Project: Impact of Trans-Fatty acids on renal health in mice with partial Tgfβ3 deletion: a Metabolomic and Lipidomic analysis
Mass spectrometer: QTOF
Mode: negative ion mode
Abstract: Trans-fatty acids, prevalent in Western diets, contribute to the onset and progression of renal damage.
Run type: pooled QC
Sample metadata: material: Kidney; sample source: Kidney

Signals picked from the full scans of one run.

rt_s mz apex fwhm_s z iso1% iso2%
265 432.182 5.5e3 10 1 25 -
265 401.164 3.9e3 11 1 31 27
280 464.315 1.5e4 11 1 28 9
280 329.249 8.6e3 9 1 22 -
280 451.283 3.9e3 22 - - -
295 417.225 6.6e3 11 1 26 -
296 281.249 1.1e4 10 1 25 -
296 458.198 4.8e3 10 1 33 -
299 492.195 5.6e3 9 1 28 37
299 473.274 4.1e3 9 1 27 -
300 502.224 1.2e4 9 1 28 6
334 465.306 1.2e5 11 1 28 7
334 533.292 5.5e3 12 1 33 12
346 338.984 5.2e3 507 - - -
376 419.240 5.3e3 12 1 24 -
376 460.213 4.0e3 13 1 30 -
377 283.264 7.8e3 12 1 20 -
436 180.987 4.2e3 146 - - -
462 375.951 4.1e3 151 - - -
476 532.022 3.8e3 506 - - -
498 355.029 9.2e3 261 - - -
548 383.983 1.9e4 506 - - -
553 384.984 5.6e3 506 - - -
554 373.954 8.3e3 181 - - -
556 281.010 6.7e3 452 - - -
559 948.990 3.9e3 6 2 80 -
564 174.956 1.4e4 492 - - -
564 930.940 5.3e3 211 - - -
565 566.247 3.7e4 13 1 36 36
565 99.926 1.4e4 1188 - - -
565 162.983 8.5e3 35 - - -
565 519.328 6.8e3 12 1 31 -
565 559.219 5.5e3 16 - - -
565 190.929 4.4e3 363 - - -
565 486.278 4.0e3 10 1 36 -
566 547.323 5.7e4 12 1 32 7
566 521.324 3.4e4 10 1 34 6
566 206.973 1.1e4 139 - - -
566 576.275 7.2e3 12 1 33 8
566 485.273 6.0e3 13 - - -
566 887.671 5.9e3 10 1 59 25
566 145.932 5.3e3 46 - - -
566 514.276 5.0e3 9 1 54 14
566 134.988 4.9e3 568 - - -
566 495.323 4.1e3 10 1 34 -
567 556.218 2.7e4 16 1 31 63
567 994.936 1.4e4 171 1 23 -
567 91.912 9.7e3 22 - - -
567 533.343 5.6e3 13 1 33 -
567 158.979 3.7e3 411 - - -
568 146.939 6.0e3 630 - - -
568 102.949 5.8e3 770 - - -
568 118.993 3.8e3 40 - - -
569 130.966 7.9e3 644 - - -
569 178.978 4.5e3 631 - - -
601 281.009 6.4e3 227 - - -
605 776.499 4.0e4 15 1 47 17
610 904.600 1.5e4 14 1 55 18
631 375.951 3.9e3 161 - - -
641 329.030 4.5e3 169 - - -
649 794.509 3.8e3 15 1 51 -
652 922.610 8.6e3 14 1 56 19
658 355.029 8.1e3 165 1 28 -
667 1068.668 7.2e3 13 1 64 25
676 255.010 3.7e3 223 - - -
682 778.515 5.4e4 14 1 43 16
682 865.503 4.1e3 20 1 58 22
683 906.616 2.2e4 12 1 50 15
684 458.003 6.5e3 244 - - -
685 294.994 4.0e3 245 - - -
686 745.551 8.7e4 28 1 39 10
686 813.537 6.8e3 32 - - -
686 532.021 4.5e3 243 - - -
687 685.529 3.7e3 26 - - -
694 817.501 4.2e3 40 - - -
698 769.502 4.6e3 52 - - -
700 384.984 5.5e3 246 - - -
711 733.550 7.4e3 25 1 50 15
712 373.954 8.7e3 161 - - -
725 125.873 6.0e3 183 - - -
726 116.929 9.8e3 1094 - - -
728 744.563 8.7e3 13 - - -
732 580.495 3.2e4 15 1 40 9
732 679.412 4.8e3 18 1 41 -
734 127.870 4.1e3 183 - - -
744 774.529 5.0e3 50 1 44 -
744 338.984 4.8e3 249 - - -
750 883.540 1.2e4 29 1 46 -
750 892.489 8.1e3 28 1 80 -
750 737.535 5.6e3 22 1 49 38
750 951.526 4.4e3 28 - - -
751 747.569 7.1e5 25 1 45 9
751 687.545 2.1e4 24 1 42 11
752 815.554 4.7e4 27 1 44 11
752 799.532 5.7e3 25 - - -
752 877.523 4.5e3 28 - - -
753 760.492 7.5e3 27 - - -
753 878.515 5.2e3 24 - - -
756 383.983 2.1e4 247 - - -
756 761.495 3.9e3 28 - - -
